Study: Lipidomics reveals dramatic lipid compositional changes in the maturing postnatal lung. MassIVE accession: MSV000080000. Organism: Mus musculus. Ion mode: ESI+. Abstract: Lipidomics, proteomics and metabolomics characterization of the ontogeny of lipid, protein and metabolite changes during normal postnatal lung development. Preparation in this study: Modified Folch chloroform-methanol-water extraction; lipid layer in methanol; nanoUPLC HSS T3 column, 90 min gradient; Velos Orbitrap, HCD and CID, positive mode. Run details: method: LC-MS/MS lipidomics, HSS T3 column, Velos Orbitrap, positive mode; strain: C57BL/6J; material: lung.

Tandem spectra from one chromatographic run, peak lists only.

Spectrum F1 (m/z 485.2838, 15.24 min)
           m/z    intensity %
-----------------------------
      183.9999             16
      186.9947             14
      291.2100             14
      339.2773             21
      359.1403            100
      361.3366             24
      378.2008             16
      392.7005             82
      393.9647             27
      425.1299             33
      427.2343             47
      440.4789             22
      443.2169             31
      449.3653             18
      467.2993             90
      468.2314             43
      476.6625             76
      477.5140             25

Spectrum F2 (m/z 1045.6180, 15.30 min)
           m/z    intensity %
-----------------------------
      484.3090             17
      502.3045             26
      520.2909            100
      521.1671             13
      542.3398             37
      543.2846             38
      544.4359             18
      561.3615             13
      714.1589             18
      715.5620             15
      786.4530             33
      791.1021             11
      799.5189             17
      948.6353             13
      953.6803             39
      984.0095             24
     1028.4163             31
     1036.5970             16

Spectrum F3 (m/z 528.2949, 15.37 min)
           m/z    intensity %
-----------------------------
       93.0695              4
      119.0850              4
      181.0250              5
      184.0717              4
      385.2711             19
      386.2751             19
      387.2776            100

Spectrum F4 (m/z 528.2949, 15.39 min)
           m/z    intensity %
-----------------------------
      385.2755             20
      386.2865             18
      387.2562            100
      510.3527             12

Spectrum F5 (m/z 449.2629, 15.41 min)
           m/z    intensity %
-----------------------------
       95.0851              8
       96.0885              4
       98.9838             13
      109.1003              4
      123.1163              3
      136.9990             64
      138.0022             10
      155.0094            100
      156.0128             15
      193.0246             38
      194.0281             14
      211.0351             25
      212.0384              9
      240.2379              3
      313.2709             10
      314.2752             59
      391.2224              3

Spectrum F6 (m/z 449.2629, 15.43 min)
           m/z    intensity %
-----------------------------
      154.9122             10
      192.9830              3
      313.2292             17
      314.2009            100
      315.2324              8
      391.1877              7
      405.0488             13
      432.2579              4
      433.3479              3

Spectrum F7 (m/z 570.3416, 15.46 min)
           m/z    intensity %
-----------------------------
      104.1065             50
      105.1097             15
      124.9991              3
      184.0721            100
      185.0756             32
      186.0763             18
      552.3313              7
      570.3421              7

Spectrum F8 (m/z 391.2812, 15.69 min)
           m/z    intensity %
-----------------------------
       71.0804             17
      113.0559             34
      125.9787              7
      148.9475            100
      166.9876             17
      260.9402             27
      279.0771             96
      317.2512              4
      346.2726              3
      347.0484              3
      373.3117             13
      382.8481              4

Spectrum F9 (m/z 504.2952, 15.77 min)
           m/z    intensity %
-----------------------------
      361.2206             23
      362.2406             21
      363.2000            100
      363.8069              5
      486.2523             15
      487.2435              6

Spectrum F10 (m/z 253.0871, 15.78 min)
           m/z    intensity %
-----------------------------
       59.0874              5
       97.0365              3
      138.0432             27
      139.1437              4
      154.1001              3
      178.1046             19
      179.0744              4
      193.0555              9
      194.0463              5
      194.9713             15
      196.0593             59
      197.0696              5
      207.2074              8
      210.9128             29
      217.1384              7
      221.1610              5
      235.1222            100
      236.1049             34

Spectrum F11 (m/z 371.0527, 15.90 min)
           m/z    intensity %
-----------------------------
      111.0927              8
      129.0497             22
      146.9763             27
      195.0300             28
      241.1323             25
      255.1685              6
      259.1375             92
      268.2540              5
      295.0164             20
      311.0771             22
      312.3009              5
      328.9541            100
      329.7162              8
      352.2173              6
      353.2252             61
      354.2219             12
      354.9956             66
      361.4369              5

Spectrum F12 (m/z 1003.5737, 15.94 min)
           m/z    intensity %
-----------------------------
      361.2274             37
      484.3668              5
      502.3151            100
      504.1262              5
      522.5150              4
      526.1755             11
      625.4519              7
      631.1608              5
      671.3538              6
      880.6097              5
      881.4846             27
      941.8590             12
      942.5165             23
      954.2217              5
      959.0741              6
      960.3044              4
      965.8268              5
      985.9407              6

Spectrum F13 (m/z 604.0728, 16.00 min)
           m/z    intensity %
-----------------------------
      184.0702             15
      195.1337              9
      280.9446             13
      387.3092             20
      439.2991             10
      467.4247             10
      501.4030              9
      530.2508             24
      543.3071             31
      544.3695            100
      546.4150             25
      553.4061             10
      561.4620             11
      568.3575              9
      574.1975             12
      584.8992             12
      586.2911             79
      587.3684             59

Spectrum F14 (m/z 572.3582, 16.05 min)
           m/z    intensity %
-----------------------------
      184.0212            100
      185.0392             14
      186.0576             13
      554.3269             56
      555.2895              4

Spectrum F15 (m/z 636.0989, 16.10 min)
           m/z    intensity %
-----------------------------
      172.0401             37
      576.0632            100
      577.1815              5
      618.1761             36
      619.1498             22

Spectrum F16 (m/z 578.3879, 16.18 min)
           m/z    intensity %
-----------------------------
      384.3615              4
      437.3342              6
      438.0656              4
      475.2560              5
      497.5804              4
      505.1672              4
      517.1930              4
      518.2330             10
      519.3118              9
      520.4218            100
      526.7472              7
      527.4555              6
      532.8193              6
      535.2583              8
      542.3224              7
      556.1221              5
      560.3486             21
      561.3713             13

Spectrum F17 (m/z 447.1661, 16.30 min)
           m/z    intensity %
-----------------------------
       99.1012              7
      141.1225             27
      148.9820              8
      215.0924              7
      223.0908              9
      258.9852              9
      271.1490             11
      279.1685             13
      289.0792             41
      307.1509             19
      335.0818             83
      388.2940             21
      389.1899            100
      391.1077             50
      429.3204             21
      430.1725              7
      431.0234             54
      432.0644              6

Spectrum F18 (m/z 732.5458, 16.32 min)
           m/z    intensity %
-----------------------------
      184.0212            100
      547.2984             14
      629.2887              5
      676.5050             20
      714.7361             12
      715.5729             52

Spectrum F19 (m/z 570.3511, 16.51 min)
           m/z    intensity %
-----------------------------
      183.9923             97
      552.3766            100
      553.4045             30

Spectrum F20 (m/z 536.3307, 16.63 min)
           m/z    intensity %
-----------------------------
      104.1066             28
      149.0441             16
      167.0545              5
      184.0722            100
      221.0830              4
      223.0624              3
      281.0495             21
      299.0600             44
      344.9744              6
      359.0262              6
      415.0344             20
      518.3202              6
      536.3312             19

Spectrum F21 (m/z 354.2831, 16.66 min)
           m/z    intensity %
-----------------------------
      103.0276            100
      175.0749             67
      336.1396              9
      337.1917             39

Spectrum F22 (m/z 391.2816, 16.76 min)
           m/z    intensity %
-----------------------------
       71.0884              9
      113.1327             41
      148.9229            100
      167.0420             18
      261.0540             20
      279.0883             96
      331.0207              4
      346.9443              3
      373.2333             16
      374.2050              7

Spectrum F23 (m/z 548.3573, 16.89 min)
           m/z    intensity %
-----------------------------
      104.1065              3
      184.0722            100
      185.0758             35
      186.0764             23
      530.3468              3
      548.3585              3

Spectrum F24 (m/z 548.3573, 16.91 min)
           m/z    intensity %
-----------------------------
      183.9797             70
      185.0001             34
      185.9540             21
      530.3243            100
      531.3701              5

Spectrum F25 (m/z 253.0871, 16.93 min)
           m/z    intensity %
-----------------------------
      123.0753              3
      138.0318             16
      139.0810              4
      169.1181              3
      178.1660             13
      181.1208              4
      193.0911              7
      194.1732              4
      195.0690              9
      196.2071             46
      207.2441              6
      211.0640             18
      217.2572              5
      235.1613            100
      236.1909             31

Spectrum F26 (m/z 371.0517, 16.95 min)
           m/z    intensity %
-----------------------------
      129.0404             17
      147.0490             12
      195.0347             19
      227.0859              8
      228.2498              6
      241.1368             15
      252.8871              4
      259.1665             54
      269.0279              6
      286.9890              4
      295.0293             13
      311.0713             22
      312.1199              4
      313.2493              9
      328.9830            100
      352.9547             41
      354.0241             24
      355.0307             25

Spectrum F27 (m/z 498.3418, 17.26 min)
           m/z    intensity %
-----------------------------
      104.1065              6
      184.0722            100
      185.0757             40
      186.0764             31

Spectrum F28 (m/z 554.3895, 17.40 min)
           m/z    intensity %
-----------------------------
      413.3083             16
      494.2222              5
      495.0359              4
      496.3255            100
      496.9312              3
      498.1313              6
      502.9578              6
      509.3268             16
      536.2711             13
      537.3766             51

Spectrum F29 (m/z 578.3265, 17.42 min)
           m/z    intensity %
-----------------------------
      104.1066            100
      184.0723              6
      221.0044             10
      236.9993              3
      239.0150              7
      240.0979              4
      266.0624             16
      268.0020              3
      284.0728              6
      313.2720              5
      421.2177              4
      439.2278              3
      451.2271              4
      459.2346              4
      462.2807             17
      478.3264             11
      480.2908             15

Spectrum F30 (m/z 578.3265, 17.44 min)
           m/z    intensity %
-----------------------------
      184.0933              8
      240.0210              3
      321.9923             22
      437.1649              7
      475.2265              3
      504.3550              5
      508.3657              4
      515.3409              3
      518.2814            100
      519.2314             34
      526.2059              4
      535.3367             32
      536.5517              4
      560.2632             57
      561.3539              7
